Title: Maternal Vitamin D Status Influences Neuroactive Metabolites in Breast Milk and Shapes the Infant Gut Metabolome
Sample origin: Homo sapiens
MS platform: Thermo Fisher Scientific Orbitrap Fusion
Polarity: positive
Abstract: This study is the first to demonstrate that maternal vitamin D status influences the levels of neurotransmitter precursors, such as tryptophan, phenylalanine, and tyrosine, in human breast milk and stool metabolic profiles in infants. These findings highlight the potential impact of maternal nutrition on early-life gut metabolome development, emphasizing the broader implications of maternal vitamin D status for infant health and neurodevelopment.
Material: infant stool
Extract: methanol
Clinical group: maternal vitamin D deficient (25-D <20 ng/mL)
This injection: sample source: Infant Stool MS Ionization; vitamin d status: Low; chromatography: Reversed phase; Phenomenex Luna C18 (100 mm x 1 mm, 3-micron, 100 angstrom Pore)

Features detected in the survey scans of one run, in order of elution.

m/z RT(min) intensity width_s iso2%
121.0648 2.97 3.0e6 4 -
489.1806 2.97 7.8e5 10 6
138.0913 2.97 5.7e5 7 -
159.1492 2.97 5.7e5 6 -
351.1760 2.97 5.4e5 8 -
343.1233 2.97 3.3e5 12 -
368.1550 2.97 2.5e5 9 -
230.1862 2.97 2.4e5 7 -
166.0723 2.98 1.7e6 6 -
113.0346 2.98 1.2e6 7 1
124.0392 2.99 6.0e6 4 -
409.1813 3.00 2.2e5 8 -
337.1604 3.00 2.0e5 8 -
189.0870 3.01 2.9e5 8 -
124.0392 3.02 5.8e6 3 -
383.1479 3.08 3.8e5 12 -
137.0458 3.10 2.7e6 3 -
137.0457 3.15 6.7e6 3 -
132.1019 3.16 1.8e6 3 -
137.0456 3.19 7.7e6 4 -
137.0456 3.23 6.8e6 6 -
132.1019 3.26 5.1e6 7 -
318.1195 3.27 2.9e5 12 -
182.0810 3.29 5.6e6 17 1
147.0440 3.29 2.0e5 17 -
132.1019 3.30 4.9e6 4 -
165.0546 3.31 1.2e6 17 -
136.0757 3.31 9.4e5 17 -
123.0441 3.31 2.8e5 17 -
137.0457 3.33 2.5e6 3 -
381.1864 3.35 5.1e5 24 -
132.1018 3.43 6.1e6 1 -
132.1018 3.53 6.9e6 5 -
132.1018 3.56 6.6e6 6 -
422.2129 3.63 2.3e5 33 -
153.0406 3.70 2.0e6 10 1
153.0406 3.73 2.1e6 12 -
190.0710 4.01 3.0e5 22 -
409.0061 4.08 2.4e5 22 -
290.9796 4.09 5.4e5 25 -
407.9983 4.09 3.2e5 25 -
167.0562 4.44 6.3e5 28 -
434.1887 4.48 2.9e5 47 11
252.0727 5.13 2.8e5 23 -
127.0502 5.33 2.2e5 23 -
416.3731 6.69 2.0e5 805 -
257.1132 6.75 2.1e5 27 -
120.0808 6.90 1.4e6 3 -
120.0807 7.04 4.9e6 5 -
144.0477 7.07 2.5e5 17 5
120.0807 7.11 6.0e6 4 -
103.0543 7.11 2.4e5 21 -
166.0861 7.12 1.3e7 22 -
182.0672 7.19 2.1e5 25 -
120.0807 7.28 4.4e6 4 -
120.0808 7.32 2.8e6 2 -
365.1919 7.39 2.3e5 62 -
141.9586 7.54 2.6e5 289 -
279.1008 8.06 4.2e5 24 -
443.2019 8.27 5.8e5 25 4
301.5118 8.70 2.3e5 15 -
173.1284 8.93 2.8e5 16 -
167.0562 9.01 9.4e5 13 -
255.1451 9.06 2.6e5 13 -
279.1338 9.34 6.1e5 18 -
480.2181 9.38 7.1e5 13 -
127.0502 9.44 5.6e5 10 -
469.7194 9.48 2.5e5 10 -
393.2229 9.49 2.5e5 11 3
337.1688 9.53 4.5e5 9 -
113.9637 9.56 3.0e5 261 -
144.0807 9.60 4.0e5 10 -
429.2452 9.67 2.4e5 8 3
255.1449 9.74 1.1e6 9 1
238.1184 9.75 1.1e6 9 -
496.1919 9.78 5.4e5 11 5
255.1339 9.79 5.6e5 8 -
521.2810 9.91 3.9e5 10 5
229.1545 9.92 1.4e6 23 1
392.2105 9.95 2.4e5 42 -
227.1025 9.97 6.9e5 9 -
256.0849 9.98 3.5e5 12 5
391.2069 9.98 1.3e6 43 -
220.1177 10.06 2.0e6 8 1
206.1384 10.09 3.0e5 7 -
393.2221 10.10 3.5e6 10 -
424.2071 10.10 2.0e5 7 -
146.0599 10.11 5.3e5 3 -
205.0968 10.13 2.1e7 4 -
205.0968 10.16 2.4e7 6 1
188.0703 10.16 2.3e7 9 1
225.1192 10.16 2.7e5 9 -
118.0651 10.16 2.3e5 9 -
409.1863 10.16 2.3e5 6 -
146.0599 10.17 8.0e5 6 -
159.0915 10.17 4.8e5 9 -
144.0806 10.17 3.4e5 9 -
132.0807 10.17 2.1e5 8 -
221.0919 10.17 1.9e5 10 -
206.0940 10.17 1.9e5 9 -
